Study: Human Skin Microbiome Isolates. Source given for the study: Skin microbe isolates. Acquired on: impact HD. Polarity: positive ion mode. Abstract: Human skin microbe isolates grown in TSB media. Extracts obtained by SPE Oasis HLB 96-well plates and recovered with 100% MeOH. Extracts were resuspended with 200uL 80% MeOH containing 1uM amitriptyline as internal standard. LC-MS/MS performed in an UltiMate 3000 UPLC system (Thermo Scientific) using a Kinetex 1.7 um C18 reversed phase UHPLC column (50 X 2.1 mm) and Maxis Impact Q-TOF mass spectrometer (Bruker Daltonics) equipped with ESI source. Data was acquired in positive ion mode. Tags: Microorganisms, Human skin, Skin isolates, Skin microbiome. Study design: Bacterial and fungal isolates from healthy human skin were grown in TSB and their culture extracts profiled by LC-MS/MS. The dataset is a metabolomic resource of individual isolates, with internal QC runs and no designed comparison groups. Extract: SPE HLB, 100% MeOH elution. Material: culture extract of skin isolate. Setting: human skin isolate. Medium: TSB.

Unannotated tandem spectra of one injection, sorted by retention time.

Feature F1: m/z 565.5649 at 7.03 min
281.2825|0.12,
282.2657|1.00,
283.2700|0.19,
299.2928|0.12,
300.2938|0.04,
309.3139|0.14,
310.2992|0.98,
311.3011|0.20,
312.3070|0.04,
327.3246|0.16,
328.3268|0.03

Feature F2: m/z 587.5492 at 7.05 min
227.1819|0.04,
255.2139|0.05,
279.1093|0.02,
283.2462|0.03,
310.2948|0.02,
311.2880|0.04,
437.1834|0.02,
558.0138|0.13,
585.4304|0.06,
586.0447|0.03,
587.5477|1.00

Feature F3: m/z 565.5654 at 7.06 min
281.2820|0.10,
282.2657|1.00,
283.2684|0.21,
284.2747|0.03,
299.2945|0.17,
300.2942|0.05,
309.3145|0.18,
310.2988|0.86,
311.3011|0.23,
327.3261|0.20,
328.3278|0.05,
565.5682|0.05

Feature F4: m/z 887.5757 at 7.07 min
194.9810|0.02,
369.2572|0.01,
370.2567|0.01,
388.2662|0.01,
523.4721|0.01,
717.4651|0.01,
887.5754|1.00

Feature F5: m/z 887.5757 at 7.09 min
194.9829|0.01,
369.2556|0.01,
370.2550|0.01,
887.5756|1.00

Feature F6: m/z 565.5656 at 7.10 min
281.2814|0.14,
282.2656|1.00,
283.2682|0.21,
284.2757|0.03,
299.2924|0.18,
300.2954|0.05,
309.3148|0.14,
310.2986|0.97,
311.3018|0.23,
327.3261|0.18,
328.3275|0.03,
565.5667|0.04

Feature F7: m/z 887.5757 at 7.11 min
194.9816|0.01,
369.2555|0.01,
370.2599|0.01,
887.5757|1.00

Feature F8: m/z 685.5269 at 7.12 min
81.0004|0.15,
81.0351|0.05,
85.0686|0.07,
95.0529|0.17,
96.9974|0.05,
97.0698|0.08,
108.9988|0.27,
109.0714|0.19,
110.0753|0.04,
111.0870|0.08,
123.0898|0.16,
125.1064|0.06,
127.0108|0.16,
137.1064|0.17,
151.1234|0.10,
159.0431|0.05,
183.0435|0.17,
201.0561|0.04,
207.1882|0.11,
225.2028|0.19,
226.2088|0.04,
243.2189|0.08,
261.2271|0.05,
297.2704|0.05,
299.2451|0.98,
300.2476|0.26,
301.2527|0.07,
311.2833|0.21,
327.2430|0.21,
369.2543|1.00,
370.2598|0.25,
383.2742|0.04,
398.3513|0.05,
407.2687|0.04,
443.2929|0.04,
685.5258|0.06

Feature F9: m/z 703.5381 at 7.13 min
80.9979|0.05,
81.0363|0.06,
83.0520|0.04,
84.9959|0.12,
95.0535|0.18,
96.9977|0.11,
97.0697|0.11,
99.0120|0.06,
108.9988|0.19,
109.0719|0.13,
111.0870|0.16,
123.0890|0.21,
125.1059|0.08,
127.0114|0.25,
137.1065|0.17,
145.0236|0.43,
146.0277|0.04,
151.1236|0.13,
194.9817|0.09,
207.1916|0.13,
208.1960|0.04,
225.2041|0.23,
226.2050|0.06,
243.2156|0.09,
261.2288|0.05,
284.9984|0.03,
299.2456|0.27,
300.2490|0.06,
355.0640|0.03,
369.2545|1.00,
370.2581|0.26,
371.2572|0.03,
387.2649|0.25,
388.2687|0.10,
495.2654|0.04,
551.3249|0.04

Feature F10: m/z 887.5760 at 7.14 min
194.9820|0.02,
369.2542|0.01,
370.2598|0.01,
717.4782|0.01,
887.5749|1.00

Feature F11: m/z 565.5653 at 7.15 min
281.2826|0.15,
282.2657|1.00,
283.2688|0.23,
299.2933|0.22,
300.2961|0.04,
309.3145|0.14,
310.2987|0.93,
311.3017|0.19,
327.3254|0.15,
328.3294|0.04,
565.5640|0.03

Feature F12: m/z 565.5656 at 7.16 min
281.2810|0.16,
282.2659|1.00,
283.2692|0.22,
299.2924|0.15,
300.2959|0.04,
309.3148|0.17,
310.2993|1.00,
311.3029|0.22,
312.3052|0.03,
327.3262|0.15,
328.3280|0.04,
565.5616|0.04

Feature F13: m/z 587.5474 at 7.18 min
199.1481|0.01,
255.2140|0.01,
256.2186|0.01,
309.3125|0.01,
311.2759|0.01,
323.1357|0.01,
419.1134|0.01,
455.9795|0.01,
475.1783|0.01,
531.2467|0.02,
558.0146|0.04,
585.4634|0.01,
586.0469|0.02,
587.5471|1.00

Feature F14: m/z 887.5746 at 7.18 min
194.9828|0.02,
302.7617|0.01,
388.2672|0.01,
523.4713|0.01,
717.4688|0.01,
725.5157|0.01,
887.5754|1.00

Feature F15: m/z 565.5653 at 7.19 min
281.2819|0.15,
282.2660|1.00,
283.2691|0.18,
299.2933|0.14,
300.2963|0.04,
309.3148|0.15,
310.2991|0.93,
311.3028|0.24,
312.3065|0.03,
327.3258|0.16,
328.3303|0.04,
565.5630|0.04

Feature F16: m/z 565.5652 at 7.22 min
281.2812|0.17,
282.2656|1.00,
283.2694|0.22,
299.2926|0.18,
300.2963|0.04,
309.3141|0.12,
310.2989|0.99,
311.3023|0.22,
327.3258|0.15,
328.3291|0.04,
565.5619|0.04

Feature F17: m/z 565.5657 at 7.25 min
281.2810|0.15,
282.2656|0.97,
283.2687|0.21,
299.2926|0.14,
300.2956|0.03,
309.3135|0.15,
310.2986|1.00,
311.3022|0.22,
327.3259|0.13,
328.3286|0.04

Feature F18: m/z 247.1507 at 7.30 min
83.0262|0.04,
103.0255|0.04,
107.0306|0.06,
120.0519|0.08,
124.0590|1.00,
125.0621|0.10,
148.0621|0.23,
149.0647|0.03,
154.0489|0.10,
165.0906|0.06

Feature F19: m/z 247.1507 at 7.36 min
98.0296|0.06,
107.0296|0.05,
120.0518|0.17,
124.0590|1.00,
125.0609|0.03,
148.0618|0.23,
154.0487|0.04,
165.0907|0.08

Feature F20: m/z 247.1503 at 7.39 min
83.0250|0.06,
107.0270|0.05,
120.0538|0.12,
124.0593|1.00,
125.0628|0.07,
148.0626|0.22,
154.0493|0.10,
165.0891|0.06,
189.0949|0.04

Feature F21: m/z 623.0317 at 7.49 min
269.9223|0.05,
287.9345|0.04,
289.9305|0.07,
290.9144|0.05,
291.9262|0.03,
329.9477|0.04,
331.9447|0.11,
351.9504|0.09,
352.9345|0.03,
353.9464|0.04,
373.9552|0.04,
393.9634|0.24,
395.9586|0.04,
413.9699|0.15,
415.9666|0.13,
455.9830|0.21,
457.9780|0.06,
475.9883|0.23,
477.9851|0.37,
478.9837|0.04,
540.0040|1.00,
541.0056|0.09,
558.0151|0.30,
623.0313|0.76

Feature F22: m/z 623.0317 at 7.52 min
125.9645|0.04,
269.9230|0.04,
287.9341|0.04,
289.9304|0.08,
290.9136|0.05,
291.9271|0.04,
311.9355|0.04,
329.9461|0.04,
331.9431|0.11,
333.9384|0.04,
351.9508|0.10,
353.9451|0.05,
373.9558|0.05,
393.9628|0.21,
395.9592|0.04,
413.9700|0.15,
415.9662|0.15,
455.9822|0.19,
457.9795|0.06,
475.9884|0.23,
477.9850|0.36,
540.0038|1.00,
541.0055|0.09,
558.0152|0.32,
623.0315|0.80

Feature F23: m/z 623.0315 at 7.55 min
125.9642|0.04,
269.9223|0.05,
287.9355|0.04,
289.9296|0.07,
290.9149|0.06,
291.9269|0.04,
311.9371|0.03,
329.9489|0.04,
331.9438|0.14,
333.9401|0.05,
349.9538|0.03,
351.9517|0.10,
352.9338|0.04,
353.9478|0.05,
373.9575|0.05,
393.9631|0.23,
395.9593|0.04,
413.9697|0.15,
415.9661|0.14,
455.9821|0.18,
457.9785|0.07,
475.9889|0.25,
477.9856|0.41,
540.0040|1.00,
541.0063|0.09,
558.0153|0.31,
623.0321|0.75

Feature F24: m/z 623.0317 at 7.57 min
125.9638|0.04,
269.9230|0.05,
287.9352|0.04,
289.9306|0.07,
290.9142|0.04,
329.9489|0.04,
331.9435|0.14,
333.9387|0.04,
351.9505|0.10,
353.9462|0.05,
373.9553|0.05,
393.9618|0.24,
395.9592|0.04,
413.9691|0.16,
415.9654|0.14,
455.9819|0.19,
457.9783|0.04,
475.9902|0.21,
477.9850|0.37,
478.9818|0.04,
540.0038|1.00,
541.0068|0.09,
558.0143|0.31,
623.0319|0.81

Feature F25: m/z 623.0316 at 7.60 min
125.9643|0.05,
247.9164|0.03,
269.9231|0.05,
287.9345|0.04,
289.9313|0.07,
290.9132|0.05,
291.9262|0.04,
329.9480|0.04,
331.9437|0.14,
333.9392|0.05,
349.9551|0.04,
351.9504|0.10,
352.9344|0.03,
353.9485|0.05,
371.9599|0.03,
373.9562|0.04,
391.9682|0.04,
393.9630|0.24,
395.9590|0.05,
411.9736|0.03,
413.9696|0.15,
415.9662|0.16,
455.9822|0.17,
457.9777|0.07,
475.9894|0.25,
477.9850|0.38,
478.9817|0.03,
540.0037|1.00,
541.0063|0.09,
558.0149|0.33,
559.0177|0.03,
623.0316|0.76

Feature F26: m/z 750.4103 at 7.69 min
579.4669|0.07,
580.4546|0.03,
709.3814|1.00,
710.3862|0.43,
711.3814|0.56,
712.3837|0.25,
713.3958|0.04

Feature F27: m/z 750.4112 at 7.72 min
198.9551|0.04,
693.3500|0.04,
709.3825|1.00,
710.3847|0.55,
711.3813|0.58,
712.3847|0.24,
713.3855|0.05

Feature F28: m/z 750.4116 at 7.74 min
124.0597|0.05,
709.3821|1.00,
710.3867|0.46,
711.3823|0.53,
712.3856|0.20

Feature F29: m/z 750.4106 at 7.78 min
124.0594|0.06,
709.3832|1.00,
710.3854|0.47,
711.3806|0.60,
712.3864|0.22,
713.3897|0.04

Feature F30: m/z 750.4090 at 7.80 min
709.3827|1.00,
710.3860|0.54,
711.3838|0.53,
712.3854|0.16,
713.3853|0.03

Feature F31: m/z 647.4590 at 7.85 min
147.0919|0.06,
148.0939|0.01,
161.1091|0.02,
189.1426|0.04,
235.0338|0.02,
291.1014|0.05,
292.1083|0.01,
329.1598|0.01,
347.1664|0.16,
348.1701|0.03,
385.2236|0.02,
403.2353|0.02,
441.2876|0.13,
442.2914|0.06,
443.2901|0.01,
537.4792|0.01,
587.5444|0.01,
591.3934|0.02,
592.4006|0.02,
608.4215|0.04,
609.4160|0.01,
644.5116|0.01,
644.8476|0.01,
645.5414|0.01,
647.4594|1.00

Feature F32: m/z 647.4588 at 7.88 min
133.0746|0.01,
147.0913|0.07,
148.0943|0.01,
189.1434|0.03,
235.0343|0.02,
291.1015|0.07,
347.1675|0.15,
348.1698|0.06,
349.1539|0.01,
385.2195|0.03,
403.2348|0.03,
404.2345|0.01,
423.2218|0.01,
441.2846|0.16,
442.2874|0.05,
535.3282|0.01,
585.5319|0.02,
591.3981|0.04,
592.3949|0.02,
593.4923|0.01,
608.4162|0.09,
609.4245|0.02,
644.5196|0.01,
645.4626|0.01,
645.5489|0.03,
647.4594|1.00

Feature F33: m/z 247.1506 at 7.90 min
83.0274|0.04,
107.0309|0.11,
120.0511|0.07,
124.0590|1.00,
125.0612|0.06,
148.0625|0.22,
154.0475|0.06,
165.0894|0.04

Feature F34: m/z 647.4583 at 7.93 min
147.0911|0.05,
189.1422|0.04,
190.1461|0.01,
235.0367|0.01,
291.1019|0.07,
292.0981|0.01,
329.1494|0.02,
347.1693|0.20,
348.1719|0.04,
385.2224|0.05,
403.2364|0.03,
441.2863|0.16,
442.2903|0.06,
479.2695|0.01,
535.3322|0.01,
585.5358|0.01,
586.5228|0.01,
591.4006|0.03,
592.4019|0.02,
593.4764|0.01,
608.4168|0.05,
609.4191|0.02,
644.5416|0.01,
645.5540|0.02,
647.4597|1.00

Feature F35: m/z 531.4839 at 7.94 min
81.0355|0.03,
531.4847|1.00

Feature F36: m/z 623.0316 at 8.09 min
125.9647|0.04,
269.9218|0.04,
287.9334|0.04,
289.9290|0.06,
290.9135|0.05,
292.9114|0.04,
329.9476|0.05,
331.9446|0.10,
333.9370|0.05,
351.9501|0.08,
353.9460|0.06,
373.9549|0.04,
393.9637|0.23,
395.9619|0.04,
413.9702|0.16,
415.9659|0.13,
416.9530|0.04,
455.9816|0.20,
457.9779|0.08,
475.9888|0.18,
477.9843|0.37,
540.0041|1.00,
541.0060|0.08,
558.0149|0.33,
623.0328|0.76

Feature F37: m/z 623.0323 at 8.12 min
125.9633|0.04,
269.9232|0.04,
274.9164|0.04,
287.9328|0.05,
289.9302|0.06,
290.9129|0.04,
291.9264|0.05,
309.9382|0.03,
311.9347|0.04,
329.9472|0.05,
331.9417|0.14,
333.9380|0.05,
351.9495|0.10,
352.9359|0.04,
353.9466|0.04,
373.9564|0.04,
391.9661|0.04,
393.9633|0.25,
395.9568|0.04,
413.9697|0.15,
415.9665|0.13,
455.9823|0.18,
457.9771|0.07,
475.9883|0.24,
477.9843|0.44,
478.9828|0.04,
540.0032|1.00,
541.0095|0.08,
558.0148|0.30,
623.0314|0.77

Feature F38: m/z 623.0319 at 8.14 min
125.9630|0.05,
269.9231|0.04,
274.9195|0.04,
287.9344|0.06,
289.9290|0.08,
290.9154|0.06,
291.9247|0.06,
309.9411|0.04,
311.9337|0.04,
329.9479|0.05,
331.9426|0.16,
333.9393|0.05,
351.9500|0.07,
353.9480|0.04,
373.9553|0.05,
393.9630|0.25,
395.9595|0.04,
411.9724|0.04,
413.9695|0.20,
415.9666|0.15,
455.9824|0.20,
457.9751|0.08,
475.9879|0.27,
477.9842|0.39,
540.0034|1.00,
541.0088|0.10,
558.0148|0.36,
623.0320|0.79

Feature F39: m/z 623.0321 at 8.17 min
125.9653|0.04,
269.9243|0.04,
274.9203|0.04,
287.9326|0.04,
289.9310|0.09,
290.9177|0.03,
291.9249|0.05,
311.9319|0.03,
329.9458|0.05,
331.9438|0.12,
333.9395|0.05,
349.9557|0.04,
351.9505|0.08,
353.9450|0.05,
373.9560|0.04,
393.9650|0.23,
395.9575|0.04,
413.9713|0.15,
415.9666|0.13,
455.9829|0.18,
457.9776|0.07,
475.9889|0.21,
477.9847|0.43,
478.9837|0.05,
540.0043|1.00,
541.0049|0.07,
558.0157|0.32,
623.0315|0.75

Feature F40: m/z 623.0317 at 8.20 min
125.9640|0.03,
245.9207|0.03,
269.9218|0.04,
274.9160|0.03,
287.9359|0.05,
289.9313|0.06,
290.9152|0.03,
291.9253|0.04,
329.9456|0.04,
331.9421|0.13,
333.9394|0.04,
351.9501|0.06,
352.9345|0.04,
353.9487|0.03,
373.9525|0.04,
391.9671|0.04,
393.9642|0.23,
395.9606|0.05,
413.9697|0.14,
415.9648|0.10,
455.9821|0.20,
457.9809|0.06,
475.9901|0.17,
477.9857|0.38,
478.9799|0.06,
540.0038|1.00,
541.0074|0.09,
558.0152|0.30,
559.0222|0.04,
623.0316|0.73
